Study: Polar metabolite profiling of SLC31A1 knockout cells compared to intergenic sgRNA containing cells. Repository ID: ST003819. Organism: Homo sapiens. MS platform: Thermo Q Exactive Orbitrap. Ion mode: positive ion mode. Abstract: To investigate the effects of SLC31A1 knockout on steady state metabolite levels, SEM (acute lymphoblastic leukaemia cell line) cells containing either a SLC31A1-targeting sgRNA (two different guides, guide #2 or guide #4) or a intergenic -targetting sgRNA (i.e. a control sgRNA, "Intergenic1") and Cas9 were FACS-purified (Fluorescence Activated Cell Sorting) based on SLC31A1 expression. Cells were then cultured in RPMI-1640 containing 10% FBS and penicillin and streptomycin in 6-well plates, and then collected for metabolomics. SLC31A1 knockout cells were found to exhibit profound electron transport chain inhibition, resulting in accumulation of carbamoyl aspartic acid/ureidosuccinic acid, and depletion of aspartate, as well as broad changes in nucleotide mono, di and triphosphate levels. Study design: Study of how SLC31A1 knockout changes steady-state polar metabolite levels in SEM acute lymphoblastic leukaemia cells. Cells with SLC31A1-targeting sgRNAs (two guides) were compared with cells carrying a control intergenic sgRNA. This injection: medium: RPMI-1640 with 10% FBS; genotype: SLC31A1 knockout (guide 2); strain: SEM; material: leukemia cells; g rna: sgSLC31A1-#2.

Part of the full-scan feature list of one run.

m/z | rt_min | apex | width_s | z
102.055 | 6.33 | 1.4e7 | 10 | -
133.032 | 6.33 | 7.0e6 | 17 | 1
199.107 | 6.33 | 4.1e6 | 17 | -
205.097 | 6.33 | 3.9e6 | 18 | 1
216.134 | 6.33 | 2.4e6 | 17 | -
150.058 | 6.35 | 1.3e7 | 10 | 1
155.069 | 6.35 | 2.1e6 | 16 | -
156.072 | 6.37 | 4.7e7 | 13 | -
109.063 | 6.37 | 4.3e6 | 16 | -
158.068 | 6.37 | 2.2e6 | 16 | -
203.103 | 6.39 | 8.5e6 | 14 | 1
102.055 | 6.41 | 2.1e7 | 5 | 1
83.060 | 6.43 | 2.3e6 | 66 | -
143.082 | 6.47 | 1.2e6 | 15 | 1
102.055 | 6.49 | 2.3e7 | 10 | -
171.113 | 6.51 | 8.2e6 | 13 | -
120.065 | 6.53 | 1.4e7 | 38 | 1
90.055 | 6.53 | 7.2e6 | 28 | 1
222.097 | 6.54 | 1.7e6 | 17 | 1
232.081 | 6.56 | 1.5e6 | 17 | -
143.081 | 6.58 | 1.4e6 | 17 | -
159.076 | 6.62 | 2.5e7 | 13 | 1
102.055 | 6.62 | 2.1e7 | 6 | -
141.066 | 6.64 | 3.2e7 | 13 | 1
239.139 | 6.64 | 3.3e6 | 114 | 1
123.055 | 6.64 | 2.1e6 | 12 | 1
102.055 | 6.66 | 2.4e7 | 22 | -
185.092 | 6.66 | 3.5e6 | 31 | 1
142.069 | 6.66 | 2.0e6 | 13 | 1
219.097 | 6.74 | 4.2e6 | 10 | 1
241.079 | 6.76 | 1.4e6 | 8 | 1
171.113 | 6.78 | 9.3e6 | 16 | -
157.061 | 6.80 | 2.1e6 | 3 | -
201.087 | 6.82 | 5.8e6 | 13 | 1
367.005 | 6.82 | 4.9e6 | 8 | 1
130.050 | 6.82 | 3.3e6 | 9 | 1
388.986 | 6.82 | 2.0e6 | 8 | 1
189.087 | 6.82 | 1.7e6 | 8 | 1
171.113 | 6.83 | 1.0e7 | 31 | -
118.086 | 6.83 | 6.2e6 | 16 | -
171.076 | 6.83 | 2.4e6 | 8 | 1
127.050 | 6.83 | 2.1e6 | 7 | -
168.011 | 6.83 | 1.4e6 | 8 | 1
190.107 | 6.85 | 2.4e6 | 32 | 1
154.050 | 6.85 | 1.3e6 | 9 | 1
143.045 | 6.85 | 1.3e6 | 7 | -
125.035 | 6.85 | 1.2e6 | 7 | -
203.103 | 6.87 | 5.2e6 | 15 | 1
257.063 | 6.87 | 1.7e6 | 13 | 1
139.050 | 6.91 | 2.4e7 | 9 | 1
157.061 | 6.91 | 2.0e7 | 9 | 1
205.118 | 6.91 | 2.1e6 | 10 | 1
121.040 | 6.91 | 1.9e6 | 9 | -
203.139 | 6.93 | 1.3e6 | 12 | 1
184.072 | 6.93 | 1.3e6 | 10 | 1
104.071 | 6.95 | 5.2e6 | 53 | -
191.103 | 6.99 | 2.1e6 | 10 | 1
77.091 | 7.05 | 4.1e6 | 5 | -
72.081 | 7.07 | 3.3e6 | 5 | -
170.092 | 7.09 | 1.2e7 | 12 | 1
77.091 | 7.09 | 9.7e6 | 3 | -
124.087 | 7.09 | 2.4e6 | 14 | 1
124.100 | 7.14 | 2.9e7 | 10 | -
118.086 | 7.14 | 2.6e7 | 14 | 1
77.091 | 7.14 | 1.2e7 | 8 | -
72.081 | 7.14 | 4.7e6 | 8 | 1
120.065 | 7.24 | 1.3e7 | 13 | 1
173.056 | 7.26 | 4.0e6 | 12 | 1
70.065 | 7.28 | 5.9e6 | 5 | -
121.081 | 7.30 | 1.8e6 | 5 | -
83.060 | 7.34 | 2.1e6 | 13 | -
116.071 | 7.36 | 4.9e8 | 7 | 1
157.097 | 7.38 | 2.0e6 | 14 | 1
122.084 | 7.39 | 9.5e7 | 13 | -
117.074 | 7.39 | 2.8e7 | 7 | 1
75.075 | 7.39 | 7.0e6 | 13 | -
116.067 | 7.39 | 3.7e6 | 14 | -
116.036 | 7.39 | 1.3e6 | 12 | -
70.065 | 7.41 | 1.3e7 | 8 | -
116.075 | 7.41 | 3.7e6 | 13 | 1
121.081 | 7.41 | 3.6e6 | 10 | -
116.074 | 7.41 | 3.1e6 | 14 | 1
116.104 | 7.41 | 2.1e6 | 10 | 1
83.060 | 7.41 | 2.0e6 | 7 | -
116.076 | 7.41 | 1.7e6 | 10 | 1
117.074 | 7.43 | 2.9e7 | 13 | 1
184.060 | 7.43 | 3.8e6 | 14 | 1
294.054 | 7.43 | 1.6e6 | 154 | -
88.076 | 7.45 | 2.7e6 | 14 | -
117.068 | 7.49 | 1.2e6 | 6 | -
152.047 | 7.53 | 1.5e6 | 486 | -
247.092 | 7.55 | 2.6e6 | 12 | 1
165.055 | 7.55 | 2.4e6 | 5 | -
165.055 | 7.61 | 5.6e6 | 5 | 1
169.061 | 7.61 | 2.9e6 | 13 | 1
182.081 | 7.63 | 1.7e7 | 12 | 1
187.071 | 7.63 | 1.2e7 | 13 | 1
127.076 | 7.63 | 3.1e6 | 13 | -
191.105 | 7.63 | 2.2e6 | 13 | -
188.101 | 7.63 | 2.2e6 | 12 | -
123.044 | 7.63 | 2.0e6 | 13 | 1
119.049 | 7.63 | 1.3e6 | 12 | 1
192.108 | 7.64 | 3.9e7 | 13 | -
145.100 | 7.64 | 1.4e7 | 13 | -
174.085 | 7.64 | 1.2e7 | 13 | -
118.086 | 7.64 | 7.6e6 | 28 | -
136.076 | 7.64 | 7.2e6 | 12 | 1
130.068 | 7.64 | 5.7e6 | 13 | -
156.074 | 7.64 | 2.8e6 | 12 | -
147.044 | 7.64 | 1.5e6 | 12 | 1
170.092 | 7.66 | 3.1e6 | 14 | 1
206.102 | 7.68 | 9.9e6 | 12 | 1
219.097 | 7.68 | 2.9e6 | 14 | 1
128.071 | 7.68 | 1.9e6 | 10 | 1
171.076 | 7.72 | 2.0e7 | 13 | 1
214.071 | 7.72 | 1.9e6 | 17 | 1
189.087 | 7.74 | 5.9e7 | 13 | 1
217.082 | 7.74 | 1.4e7 | 14 | 1
153.066 | 7.76 | 5.7e6 | 13 | 1
83.060 | 7.78 | 1.9e6 | 42 | -
171.149 | 7.78 | 1.3e6 | 865 | -
162.112 | 7.86 | 2.5e7 | 10 | 1
120.066 | 7.90 | 3.8e6 | 59 | -
146.118 | 7.92 | 4.9e6 | 12 | 1
201.087 | 7.97 | 4.5e6 | 10 | 1
183.076 | 7.97 | 1.3e6 | 9 | 1
89.034 | 7.97 | 1.2e6 | 10 | -
220.081 | 7.99 | 1.8e6 | 49 | 1
234.077 | 8.03 | 3.2e6 | 49 | 1
175.108 | 8.07 | 4.3e6 | 12 | 1
385.128 | 8.07 | 1.3e6 | 12 | 1
249.108 | 8.11 | 2.7e6 | 10 | 1
173.092 | 8.19 | 1.5e6 | 13 | 1
166.053 | 8.23 | 8.2e6 | 12 | 1
225.048 | 8.23 | 2.5e6 | 8 | 1
172.067 | 8.24 | 5.5e6 | 10 | -
243.047 | 8.26 | 1.2e6 | 13 | -
203.066 | 8.28 | 4.3e7 | 10 | 1
185.056 | 8.28 | 2.3e7 | 10 | 1
167.045 | 8.28 | 1.2e7 | 10 | 1
137.035 | 8.28 | 8.7e6 | 10 | 1
155.045 | 8.28 | 2.6e6 | 10 | 1
121.040 | 8.28 | 1.2e6 | 10 | -
159.040 | 8.28 | 1.2e6 | 12 | -
259.045 | 8.30 | 1.3e6 | 9 | 1
187.071 | 8.32 | 4.2e6 | 12 | 1
162.076 | 8.32 | 1.5e6 | 31 | -
214.071 | 8.34 | 3.0e7 | 10 | 1
204.087 | 8.34 | 4.3e6 | 10 | 1
186.076 | 8.34 | 1.4e6 | 10 | 1
196.060 | 8.34 | 1.2e6 | 10 | 1
104.071 | 8.36 | 7.0e6 | 63 | -
247.057 | 8.38 | 1.1e7 | 9 | 1
269.039 | 8.38 | 3.1e6 | 9 | 1
205.068 | 8.38 | 2.1e6 | 15 | 1
232.081 | 8.38 | 1.5e6 | 17 | -
328.104 | 8.38 | 1.2e6 | 8 | 1
173.021 | 8.38 | 1.2e6 | 7 | -
236.076 | 8.40 | 8.6e6 | 8 | 1
298.093 | 8.40 | 1.3e6 | 9 | 1
217.082 | 8.44 | 1.8e7 | 12 | 1
199.071 | 8.44 | 1.5e6 | 12 | 1
125.035 | 8.44 | 1.2e6 | 10 | -
143.045 | 8.46 | 5.3e6 | 10 | 1
258.110 | 8.46 | 2.9e6 | 10 | 1
244.081 | 8.48 | 1.2e8 | 10 | 1
323.012 | 8.48 | 4.0e6 | 13 | 1
226.071 | 8.48 | 2.2e6 | 10 | 1
319.005 | 8.48 | 1.5e6 | 13 | 1
83.060 | 8.49 | 2.1e6 | 14 | -
247.140 | 8.51 | 1.9e6 | 10 | 1
196.073 | 8.51 | 1.2e6 | 9 | -
212.095 | 8.53 | 1.0e8 | 98 | 1
202.035 | 8.55 | 4.4e6 | 8 | 1
303.068 | 8.57 | 2.4e6 | 14 | 1
713.065 | 8.65 | 2.4e6 | 9 | 1
711.068 | 8.65 | 2.0e6 | 9 | 1
338.050 | 8.65 | 1.2e6 | 8 | -
717.059 | 8.65 | 1.2e6 | 8 | -
192.050 | 8.67 | 1.1e7 | 15 | 1
280.102 | 8.71 | 1.4e6 | 9 | 1
274.092 | 8.71 | 1.2e6 | 14 | 1
206.066 | 8.71 | 1.2e6 | 7 | -
219.097 | 8.73 | 1.5e7 | 16 | 1
201.087 | 8.73 | 3.5e6 | 13 | 1
110.071 | 8.75 | 2.3e6 | 5 | -
140.034 | 8.75 | 2.2e6 | 10 | 1
135.055 | 8.75 | 1.2e6 | 10 | -
107.065 | 8.76 | 1.7e6 | 5 | -
102.055 | 8.80 | 3.6e6 | 10 | 1
120.065 | 8.82 | 1.3e7 | 13 | 1
110.071 | 8.82 | 4.4e6 | 9 | 1
86.060 | 8.82 | 1.7e6 | 8 | -
74.060 | 8.82 | 1.7e6 | 12 | -
146.165 | 8.82 | 1.2e6 | 29 | -
165.088 | 8.84 | 8.9e7 | 13 | -
156.077 | 8.84 | 4.3e7 | 10 | 1
118.079 | 8.84 | 1.9e7 | 12 | -
125.076 | 8.84 | 1.1e7 | 13 | -
118.086 | 8.84 | 6.8e6 | 8 | -
